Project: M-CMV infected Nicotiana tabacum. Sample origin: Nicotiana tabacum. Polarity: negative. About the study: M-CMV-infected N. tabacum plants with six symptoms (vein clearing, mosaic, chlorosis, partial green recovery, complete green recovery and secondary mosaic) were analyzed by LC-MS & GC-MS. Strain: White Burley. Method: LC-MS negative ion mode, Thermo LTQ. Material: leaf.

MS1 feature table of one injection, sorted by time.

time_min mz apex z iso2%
0.66 446.9 2.6e3 - -
0.66 976.4 2.6e3 - -
0.66 569.8 2.5e3 - -
0.66 725.5 2.4e3 - -
0.66 293.0 2.4e3 - -
0.66 807.5 2.4e3 - -
0.66 806.5 2.2e3 - -
0.66 731.3 2.1e3 - -
0.66 800.7 2.1e3 - -
0.66 759.0 2.0e3 - -
0.66 723.9 2.0e3 - -
0.66 884.6 1.9e3 - -
0.66 469.9 1.7e3 - -
0.66 854.5 1.3e3 - -
0.67 356.0 3.8e3 - -
0.67 324.0 3.4e3 - -
0.67 386.0 3.3e3 - -
0.67 407.0 3.1e3 - -
0.67 510.9 3.0e3 - -
0.67 735.8 2.8e3 - -
0.67 634.8 2.7e3 - -
0.67 302.0 2.5e3 - -
0.67 816.9 2.5e3 - -
0.67 797.8 2.4e3 - -
0.67 734.8 2.3e3 - -
0.67 423.9 2.2e3 - -
0.67 492.9 2.2e3 - -
0.67 792.8 2.1e3 - -
0.67 801.9 1.8e3 - -
0.67 837.8 1.8e3 - -
0.67 512.1 1.7e3 - -
0.67 818.4 1.6e3 - -
0.68 386.9 4.0e3 - -
0.68 597.1 3.9e3 - -
0.68 348.0 3.9e3 - -
0.68 378.0 3.7e3 - -
0.68 629.2 3.6e3 - -
0.68 402.9 3.6e3 - -
0.68 595.0 3.4e3 - -
0.68 308.0 3.3e3 - -
0.68 329.1 3.1e3 - -
0.68 442.0 3.1e3 - -
0.68 573.7 3.1e3 - -
0.68 587.7 3.1e3 - -
0.68 342.2 3.0e3 - -
0.68 344.1 2.9e3 - -
0.68 468.8 2.7e3 - -
0.68 620.0 2.7e3 - -
0.68 85.0 2.6e3 - -
0.68 610.9 2.2e3 - -
0.68 317.1 2.1e3 - -
0.68 392.1 2.1e3 - -
0.68 530.2 2.0e3 - -
0.68 558.0 2.0e3 - -
0.68 600.3 1.8e3 - -
0.68 609.8 1.8e3 - -
0.68 495.0 1.8e3 - -
0.68 697.8 1.7e3 - -
0.68 182.1 1.7e3 - -
0.68 963.1 1.7e3 - -
0.68 513.0 1.6e3 - -
0.68 758.0 1.4e3 - -
0.68 858.5 1.4e3 - -
0.68 395.0 4.2e3 - -
0.68 388.0 4.2e3 - -
0.68 379.0 3.2e3 - -
0.68 360.1 3.2e3 - -
0.68 457.0 2.9e3 - -
0.68 322.0 2.8e3 - -
0.68 566.0 2.6e3 - -
0.68 169.2 2.6e3 - -
0.68 591.0 2.5e3 - -
0.68 298.1 2.4e3 - -
0.68 528.9 2.1e3 - -
0.68 582.1 1.7e3 - -
0.68 328.1 1.4e3 - -
0.69 206.9 3.6e3 - -
0.69 397.0 3.3e3 - -
0.69 227.1 2.6e3 - -
0.69 362.2 1.9e3 - -
0.69 281.0 1.6e3 - -
0.69 394.0 1.6e3 - -
0.70 267.1 3.3e3 - -
0.70 426.0 2.6e3 - -
0.70 516.1 1.8e3 - -
0.70 426.9 1.7e3 - -
0.70 528.0 1.2e3 - -
0.71 228.1 3.3e3 - -
0.71 278.3 2.6e3 - -
0.71 440.9 1.8e3 - -
0.71 351.0 1.8e3 - -
0.71 204.2 1.4e3 - -
0.71 648.2 1.3e3 - -
0.71 548.0 1.2e3 - -
0.71 464.0 1.1e3 - -
0.71 541.0 1.1e3 - -
0.71 467.0 1.1e3 - -
0.71 465.1 1.1e3 - -
0.71 443.9 9.0e2 - -
0.71 570.9 7.7e2 - -
0.71 337.3 2.4e3 - -
0.71 244.2 2.0e3 - -
0.71 607.8 1.5e3 - -
0.71 338.2 1.4e3 - -
0.71 478.1 1.3e3 - -
0.71 463.0 1.2e3 - -
0.71 535.1 1.2e3 - -
0.71 237.8 1.2e3 - -
0.71 312.1 8.4e2 - -
0.71 573.0 8.2e2 - -
0.71 641.6 7.2e2 - -
0.71 662.0 5.7e2 - -
0.72 192.9 3.7e3 - -
0.72 257.0 2.6e3 - -
0.72 401.0 2.4e3 - -
0.72 339.0 2.2e3 - -
0.72 345.1 2.0e3 - -
0.72 296.9 2.0e3 - -
0.72 340.1 1.9e3 - -
0.72 501.9 1.5e3 - -
0.72 603.2 1.4e3 - -
0.72 310.0 1.3e3 - -
0.72 429.0 1.3e3 - -
0.72 520.8 1.3e3 - -
0.72 557.0 1.2e3 - -
0.72 503.1 1.2e3 - -
0.72 491.9 1.1e3 - -
0.72 407.9 1.0e3 - -
0.72 421.9 9.8e2 - -
0.72 572.0 9.4e2 - -
0.72 529.1 7.2e2 - -
0.73 476.9 1.6e3 - -
0.73 590.6 1.5e3 - -
0.73 295.0 1.3e3 - -
0.73 314.1 1.2e3 - -
0.73 485.9 1.1e3 - -
0.73 538.0 1.1e3 - -
0.73 602.1 1.0e3 - -
0.73 521.8 9.6e2 - -
0.73 445.0 9.2e2 - -
0.73 390.1 8.8e2 - -
0.73 556.0 7.6e2 - -
0.73 529.6 7.4e2 - -
0.73 744.0 6.0e2 - -
0.73 518.9 6.0e2 - -
0.74 189.1 4.1e3 - -
0.74 318.7 2.3e3 - -
0.74 418.2 2.1e3 - -
0.74 538.8 1.7e3 - -
0.74 290.1 1.3e3 - -
0.74 502.6 1.1e3 - -
0.74 539.8 1.0e3 - -
0.74 458.9 8.8e2 - -
0.74 467.8 8.7e2 - -
0.74 109.1 7.4e2 - -
0.74 427.3 7.2e2 - -
0.75 398.4 2.8e3 - -
0.75 493.9 1.8e3 - -
0.75 438.1 1.6e3 - -
0.75 552.9 1.6e3 - -
0.75 517.0 1.5e3 - -
0.75 202.0 1.5e3 - -
0.75 332.0 1.4e3 - -
0.75 526.6 1.0e3 - -
0.75 476.1 1.0e3 - -
0.75 484.3 9.2e2 - -
0.75 474.5 8.9e2 - -
0.75 520.4 8.9e2 - -
0.75 640.3 8.3e2 - -
0.75 491.0 7.3e2 - -
0.75 495.9 6.9e2 - -
0.75 256.5 2.9e3 - -
0.75 323.0 2.8e3 - -
0.75 353.0 2.4e3 - -
0.75 313.0 1.9e3 - -
0.75 400.1 1.7e3 - -
0.75 473.1 1.7e3 - -
0.75 252.1 1.5e3 - -
0.75 139.1 1.5e3 - -
0.75 460.9 1.5e3 - -
0.75 440.1 1.3e3 - -
0.75 80.4 1.1e3 - -
0.75 527.5 7.2e2 - -
0.75 636.3 5.9e2 - -
0.75 638.9 5.4e2 - -
0.76 316.1 3.1e3 - -
0.76 177.0 3.1e3 - -
0.76 234.9 2.2e3 - -
0.76 334.9 2.1e3 - -
0.76 296.1 1.8e3 - -
0.76 391.0 1.5e3 - -
0.76 439.1 1.4e3 - -
0.76 506.2 8.9e2 - -
0.76 533.1 8.6e2 - -
0.76 489.1 5.8e2 - -
0.76 507.3 4.9e2 - -
0.77 374.8 1.4e3 - -
0.77 424.0 7.6e2 - -
0.77 483.8 7.5e2 - -
0.78 159.1 3.9e3 - -
